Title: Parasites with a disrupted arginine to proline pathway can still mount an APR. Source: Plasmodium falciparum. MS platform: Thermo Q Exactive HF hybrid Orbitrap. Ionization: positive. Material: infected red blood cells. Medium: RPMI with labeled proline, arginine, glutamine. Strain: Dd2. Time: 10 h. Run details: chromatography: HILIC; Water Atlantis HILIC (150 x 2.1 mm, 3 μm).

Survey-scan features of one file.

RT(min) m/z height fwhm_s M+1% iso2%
0.06 214.089 4.5e5 1 10 -
0.44 212.074 2.7e6 1 9 10
0.44 196.169 2.2e6 1 13 -
0.44 77.038 1.6e6 1 7 -
0.44 107.060 9.7e5 1 5 -
0.44 215.089 7.8e5 1 - -
0.44 112.063 7.5e5 1 - -
0.44 100.063 7.5e5 1 - -
0.44 135.079 6.5e5 1 - -
0.44 83.056 5.8e5 1 - -
0.44 99.055 5.6e5 1 - -
0.44 98.047 4.6e5 2 - -
0.44 215.087 4.5e5 1 - -
0.44 120.056 3.8e5 1 - -
0.44 94.052 7.9e5 1 - -
0.44 149.082 3.8e5 1 - -
0.47 141.000 2.2e6 1 7 6
0.47 194.154 1.0e6 3 9 -
0.47 171.149 7.8e5 8 - -
0.48 141.000 2.5e6 1 6 6
0.48 118.065 1.4e6 1 11 -
0.48 77.038 1.1e6 1 10 -
0.48 279.093 1.0e6 24 26 -
0.48 212.074 8.0e5 1 - -
0.48 210.058 3.7e5 1 - -
0.49 100.075 3.3e6 3 5 -
0.49 124.087 3.1e6 1 - -
0.49 231.116 2.2e6 2 - -
0.49 163.133 4.6e5 1 10 -
0.50 103.131 3.1e6 2 - -
0.50 195.087 9.5e5 2 - -
0.50 144.982 1.6e6 1 3 24
0.51 169.170 1.0e6 3 - -
0.51 158.027 1.9e6 2 - -
0.52 195.088 1.1e6 3 - -
0.53 100.075 2.8e6 3 - -
0.53 145.170 1.8e6 2 - -
0.53 173.201 1.3e6 1 - -
0.53 141.000 6.4e5 5 - -
0.55 128.143 3.4e6 3 - -
0.55 186.221 2.7e6 7 - -
0.55 100.112 2.4e6 5 - -
0.55 145.170 1.9e6 2 - -
0.55 169.170 1.2e6 4 - -
0.55 202.236 1.1e6 2 7 -
0.55 144.982 9.6e5 2 - -
0.55 146.154 7.3e5 5 - -
0.55 172.189 3.9e5 7 - -
0.55 163.133 3.9e5 29 - -
0.55 173.201 1.4e6 3 - -
0.58 195.087 1.0e6 2 - -
0.58 146.154 7.6e5 3 - -
0.58 145.170 1.8e6 3 - -
0.58 144.982 7.7e5 3 - -
0.59 100.075 2.9e6 2 - -
0.59 173.201 1.3e6 1 12 -
0.59 169.170 1.1e6 2 - -
0.61 103.131 3.4e6 2 - -
0.61 100.076 2.9e6 1 - -
0.61 158.027 8.6e5 2 - -
0.62 196.169 2.8e6 7 - -
0.62 146.154 8.2e5 2 10 -
0.63 128.143 3.1e6 5 - -
0.63 145.170 1.8e6 3 - -
0.63 173.201 1.1e6 1 - -
0.63 169.170 1.0e6 1 - -
0.63 130.159 4.9e5 22 - -
0.63 75.100 2.2e6 1 - -
0.63 202.236 9.3e5 1 - -
0.63 118.065 5.1e5 4 - -
0.64 100.075 2.9e6 4 - -
0.64 173.201 1.0e6 2 - -
0.64 144.982 6.7e5 1 - -
0.65 198.185 3.4e6 3 - -
0.66 169.170 8.4e5 4 - -
0.66 250.987 4.6e5 13 - -
0.66 324.076 4.1e5 25 - -
0.67 116.107 3.6e5 7 - -
0.67 199.188 4.2e5 1 - -
0.67 202.236 8.2e5 8 - -
0.67 144.982 6.1e5 2 6 -
0.68 171.185 2.0e6 2 - -
0.70 100.075 2.5e6 4 - -
0.71 128.143 2.1e6 2 - -
0.71 145.170 1.5e6 2 - -
0.71 118.123 1.5e6 3 - -
0.71 169.170 6.7e5 3 - -
0.71 195.087 1.2e6 4 - -
0.71 118.065 4.3e5 4 - -
0.71 199.189 4.3e5 1 - -
0.72 145.170 1.4e6 1 - -
0.74 103.131 3.0e6 2 - -
0.74 145.170 1.5e6 2 - -
0.74 118.123 1.4e6 3 - -
0.74 144.982 6.5e5 3 - -
0.74 118.065 4.2e5 9 - -
0.75 100.075 2.5e6 2 - -
0.76 195.087 1.1e6 4 - -
0.76 158.027 9.0e5 1 - -
0.77 118.123 1.3e6 2 - -
0.77 173.201 8.4e5 4 - -
0.78 100.075 2.4e6 1 - -
0.78 158.027 8.5e5 2 - -
0.79 103.131 2.7e6 3 - -
0.79 75.100 1.6e6 1 - -
0.79 100.075 2.6e6 6 - -
0.81 128.143 2.1e6 2 - -
0.81 146.154 5.7e5 2 - -
0.81 250.987 4.6e5 11 - -
0.81 171.185 2.2e6 8 - -
0.81 145.170 1.4e6 2 - -
0.81 195.087 1.2e6 2 - -
0.81 169.170 6.3e5 5 - -
0.83 146.154 5.6e5 4 - -
0.83 199.188 5.1e5 8 - -
0.84 128.143 1.8e6 2 - -
0.84 100.076 2.6e6 2 - -
0.85 195.087 1.3e6 3 - -
0.85 145.170 1.3e6 3 - -
0.86 158.027 9.1e5 3 - -
0.86 216.085 5.6e5 5 - -
0.87 199.189 4.1e5 2 - -
0.88 118.123 1.1e6 4 - -
0.88 171.185 1.8e6 34 - -
0.88 128.143 1.7e6 7 - -
0.88 195.087 1.3e6 1 - -
0.88 145.170 1.1e6 7 - -
0.88 173.201 5.9e5 1 - -
0.88 169.170 5.3e5 3 - -
0.89 100.112 1.4e6 2 - -
0.89 250.987 4.2e5 1 - -
0.90 173.201 5.9e5 2 - -
0.91 195.087 1.4e6 3 - -
0.92 144.982 6.1e5 2 - -
0.94 118.123 1.0e6 3 - -
0.94 153.077 3.6e5 33 - -
0.95 169.170 4.6e5 3 - -
0.96 103.131 1.9e6 1 - -
0.97 195.087 1.4e6 4 - -
0.97 144.982 5.1e5 4 - -
0.98 100.075 2.7e6 5 - -
0.99 158.027 9.3e5 4 - -
1.00 100.075 2.6e6 1 - -
1.00 118.123 7.9e5 2 - -
1.00 125.090 6.8e5 2 - -
1.00 144.982 6.6e5 2 - -
1.00 216.085 5.8e5 8 12 -
1.00 141.000 3.6e5 6 - -
1.02 125.090 6.7e5 1 4 -
1.03 128.143 1.5e6 3 - -
1.03 186.221 1.1e6 2 - -
1.03 146.154 4.1e5 26 - -
1.03 197.173 3.9e5 4 - -
1.04 195.088 1.5e6 2 - -
1.04 118.123 8.1e5 3 - -
1.04 144.982 5.6e5 1 - -
1.04 199.188 4.9e5 10 8 -
1.05 158.027 8.7e5 3 - -
1.05 100.075 2.4e6 2 - -
1.06 153.077 4.2e5 2 - -
1.07 169.170 3.8e5 2 - -
1.07 195.088 1.6e6 3 - -
1.07 144.982 5.6e5 3 - -
1.08 75.100 9.0e5 2 - -
1.09 158.027 8.1e5 1 - -
1.09 186.221 1.0e6 2 - -
1.09 169.170 3.6e5 2 - -
1.10 100.076 2.6e6 4 - -
1.10 118.123 7.1e5 2 - -
1.11 118.065 4.1e5 12 - -
1.11 145.170 6.8e5 3 - -
1.11 144.982 5.1e5 1 - -
1.11 153.077 4.2e5 3 - -
1.12 128.143 1.5e6 12 - -
1.12 169.170 4.1e5 3 - -
1.12 195.088 1.7e6 3 - -
1.12 118.123 6.7e5 2 - -
1.12 250.987 2.1e6 4 2 -
1.12 341.103 5.0e5 16 - -
1.13 100.075 2.4e6 1 - -
1.13 324.076 4.7e5 7 8 -
1.14 272.969 7.0e5 8 - -
1.14 153.077 4.6e5 3 - -
1.14 144.982 5.0e5 3 - -
1.15 118.123 6.3e5 3 - -
1.15 195.087 1.6e6 1 - -
1.15 269.034 6.0e5 21 - -
1.16 158.027 8.4e5 2 - -
1.17 250.987 2.0e6 9 - -
1.17 195.088 1.8e6 2 - -
1.17 125.090 1.0e6 1 - -
1.17 75.100 8.0e5 1 - -
1.18 118.123 5.7e5 3 - -
1.19 158.027 7.7e5 1 - -
1.19 100.076 2.9e6 2 - -
1.19 144.982 7.3e5 3 - -
1.19 153.077 4.9e5 2 - -
1.20 197.173 3.8e5 3 7 -
1.20 75.100 7.0e5 4 - -
1.20 118.065 4.4e5 4 - -
1.20 169.170 3.6e5 6 - -
1.21 153.077 4.6e5 3 - -
1.22 186.221 1.0e6 3 - -
1.23 118.123 4.9e5 2 - -
1.24 195.088 1.7e6 4 - -
1.24 158.027 8.4e5 3 - -
1.24 100.075 2.7e6 3 - -
1.25 100.112 8.3e5 3 - -
1.27 100.112 7.9e5 2 - -
1.27 118.123 4.2e5 10 - -
1.27 169.170 3.6e5 3 - -
1.27 158.027 7.1e5 2 - -
1.27 75.100 5.5e5 1 - -
1.27 197.173 3.8e5 4 7 -
1.28 118.065 4.0e5 4 - -
1.28 400.120 3.6e5 7 23 -
1.28 153.077 5.2e5 4 - -
1.29 158.027 8.8e5 4 - -
1.30 118.065 3.7e5 1 - -
1.31 100.112 7.2e5 8 - -
1.31 144.982 5.7e5 6 - -
1.32 197.173 3.9e5 2 - -
1.33 153.077 5.4e5 2 - -
1.33 250.987 1.3e6 6 - -
1.33 186.221 1.1e6 8 - -
1.34 144.982 5.1e5 3 - -
1.35 103.131 9.1e5 2 - -
1.36 118.065 4.2e5 3 - -
1.38 100.075 3.1e6 3 - -
1.38 144.982 5.3e5 2 - -
1.38 194.154 3.6e5 1 - -
1.38 103.131 8.7e5 1 - -
1.38 199.188 5.7e5 23 - -
1.38 197.173 4.3e5 56 7 -
1.38 118.065 4.3e5 1 - -
1.39 153.077 6.0e5 4 - -
1.40 265.003 2.4e6 3 4 -
1.40 195.088 2.0e6 10 - -
1.40 128.143 1.0e6 6 - -
1.41 118.065 4.1e5 2 - -
1.41 100.076 2.6e6 2 - -
1.41 158.027 8.6e5 3 - -
1.42 103.131 7.2e5 8 - -
1.43 195.088 2.1e6 2 10 -
1.43 250.987 1.3e6 3 - -
1.43 153.077 6.2e5 3 - -
1.43 100.112 4.6e5 2 - -
1.45 118.065 4.2e5 3 - -
1.45 141.000 3.5e5 4 - -
1.47 158.027 9.6e5 3 - -
1.49 250.987 1.3e6 2 - -
1.50 128.143 7.3e5 4 - -
1.50 144.982 4.6e5 11 - -
1.50 194.154 3.8e5 4 - -
1.50 153.077 6.6e5 4 - -
1.50 118.065 4.2e5 3 - -
1.52 100.075 3.0e6 2 6 -
1.52 125.090 1.5e6 3 - -
1.53 103.131 5.0e5 2 4 -
1.54 100.075 3.2e6 2 - -
1.54 158.027 8.8e5 2 - -
1.55 118.065 4.5e5 6 - -
1.55 141.000 3.7e5 5 - -
1.55 196.169 3.2e6 50 - -
1.59 153.077 4.4e5 2 - -
1.62 100.076 2.6e6 2 - -
1.62 100.075 2.5e6 4 - -
1.62 125.090 1.5e6 5 - -
1.62 195.088 1.5e6 12 - -
1.62 153.077 4.9e5 13 - -
1.63 100.075 2.4e6 2 - -
1.63 171.185 4.5e5 12 - -
1.67 686.570 7.8e5 4 44 -
1.67 662.571 7.5e5 4 50 -
1.67 640.587 6.7e5 4 38 -
1.67 684.201 6.3e5 4 61 37
1.67 688.586 3.6e5 4 50 19
1.68 201.232 9.8e5 3 - -
1.68 660.555 1.6e6 4 44 -
1.68 658.539 1.1e6 4 41 10
1.68 663.452 8.9e5 4 44 10
1.68 610.182 7.3e5 4 48 33
1.68 684.554 4.8e5 4 50 41
1.69 636.555 2.3e6 4 42 -
1.69 634.539 1.7e6 4 43 -
1.69 610.539 8.2e5 3 36 -
1.69 632.523 5.7e5 5 49 -
1.69 337.273 3.9e5 6 23 -
1.69 341.304 3.7e5 7 23 -
1.69 638.571 2.2e6 4 43 -
1.69 339.288 1.8e6 5 20 2
1.69 612.555 1.0e6 3 36 10
1.69 536.165 5.4e5 5 39 28
1.70 149.023 1.4e6 1 - -
1.70 172.115 5.1e5 1 - -
1.71 201.232 9.4e5 7 - -
1.71 447.346 8.1e5 5 31 5
1.71 102.128 2.6e6 1 - -
1.72 125.090 1.4e6 1 - -
1.72 149.023 2.8e6 1 - -
1.73 682.361 2.5e6 5 36 8
1.73 409.182 7.8e5 5 19 18
1.73 72.702 3.5e5 5 - -
1.73 172.115 1.1e6 2 - -
1.73 436.341 5.2e5 5 33 -
1.74 125.091 1.3e6 1 - -
1.74 371.315 6.5e5 5 25 -
1.74 363.252 5.9e5 4 24 -
1.76 171.138 1.1e6 5 10 -
1.76 100.075 2.4e6 11 - -
1.76 383.330 1.4e6 5 31 4
1.76 403.304 4.2e5 4 - -
1.77 172.115 1.6e6 2 - -
1.77 502.410 9.4e5 6 33 6
1.77 530.441 5.7e5 6 - -
1.77 526.410 4.5e5 5 37 -
1.78 528.425 1.2e6 6 34 5
1.79 251.046 6.3e5 4 - -
1.79 425.304 4.6e5 4 31 -
1.80 163.075 1.7e6 3 11 -
1.80 279.158 8.6e5 5 18 -
1.80 343.153 6.5e5 3 23 -
1.81 730.681 1.0e6 5 51 13
1.81 713.654 5.0e5 3 56 13
1.81 327.077 4.4e5 3 28 -
1.81 531.407 1.9e6 3 30 5
1.81 683.607 6.6e5 3 46 -
1.81 229.143 5.2e5 7 13 -
1.81 116.053 5.1e5 4 - -
1.81 76.179 4.8e5 3 - -
1.82 512.300 1.7e6 3 34 6
1.82 447.382 1.2e6 4 31 -
1.82 546.285 9.7e5 3 40 7
1.82 478.316 4.7e5 3 30 -
1.82 149.060 3.8e5 4 - -
1.83 707.604 4.3e5 3 56 -
1.84 657.592 1.9e6 4 46 11
1.84 438.226 3.5e5 5 31 -
1.85 339.288 1.3e6 4 24 -
1.85 638.571 1.0e6 3 45 -
1.85 612.555 8.1e5 3 40 9
1.85 313.273 8.1e5 4 22 -
1.85 636.555 7.4e5 4 - -
1.85 610.539 4.8e5 3 33 -
1.86 250.987 2.2e6 4 - -
1.86 149.096 1.7e6 10 - -
1.86 223.988 1.5e6 4 6 -
1.86 421.316 1.2e6 2 24 -
1.86 270.279 8.5e5 4 20 -
1.86 448.305 5.7e5 4 35 -
1.86 198.185 3.4e6 4 - -
1.86 393.285 2.7e6 5 22 -
1.86 376.258 1.0e6 5 25 -
1.86 729.649 5.5e5 3 50 12
1.88 277.128 2.6e6 4 14 -
1.88 449.148 8.8e5 3 24 -
1.88 203.091 8.5e5 4 11 -
1.88 157.049 7.9e5 4 9 -
1.88 699.602 5.6e5 6 - -
1.88 522.237 4.8e5 4 34 -
1.88 294.154 4.2e5 4 - -
1.89 267.171 2.5e6 1 - -
1.89 77.957 1.1e6 3 - -
1.89 77.957 6.6e5 1 - -
1.89 723.599 9.2e5 3 44 12
1.90 329.149 5.0e5 3 16 -
1.90 674.643 4.5e5 4 61 -
1.90 77.956 1.5e6 2 - -
1.90 78.067 7.2e5 3 - -
1.90 175.402 4.1e5 3 12 -
1.91 78.068 4.1e5 3 - -
1.91 630.617 2.7e6 3 46 9
1.91 746.676 1.6e6 4 51 13
1.91 98.984 1.5e6 3 - -
1.91 628.601 1.5e6 3 48 -
1.91 211.109 1.0e6 3 9 -
1.91 650.644 4.5e5 3 59 15
1.91 155.047 4.3e5 3 - -
1.91 670.610 4.2e5 3 53 -
1.92 620.596 8.4e5 3 48 -
1.92 622.612 7.7e5 3 41 12
1.92 156.138 6.6e5 3 11 -
1.92 174.149 4.8e5 3 - -
1.92 496.244 4.6e5 2 23 -
1.93 178.086 6.5e5 3 - -
1.93 401.341 5.5e5 3 30 -
1.93 210.112 5.5e5 3 - -
1.93 417.335 4.5e5 4 33 -
1.93 139.075 4.5e5 5 - -
1.93 74.096 1.2e6 5 6 -
1.94 182.154 4.3e5 3 - -
1.95 568.565 1.4e6 3 42 7
1.95 566.550 8.6e5 3 41 -
1.96 135.080 2.7e6 1 - -
1.96 265.003 2.1e6 2 - -
1.96 375.154 5.3e5 3 23 -
1.96 289.273 4.8e5 4 15 -
1.96 354.284 3.6e5 3 - -
1.97 520.508 2.8e6 2 36 6
1.97 540.535 9.1e5 2 43 10
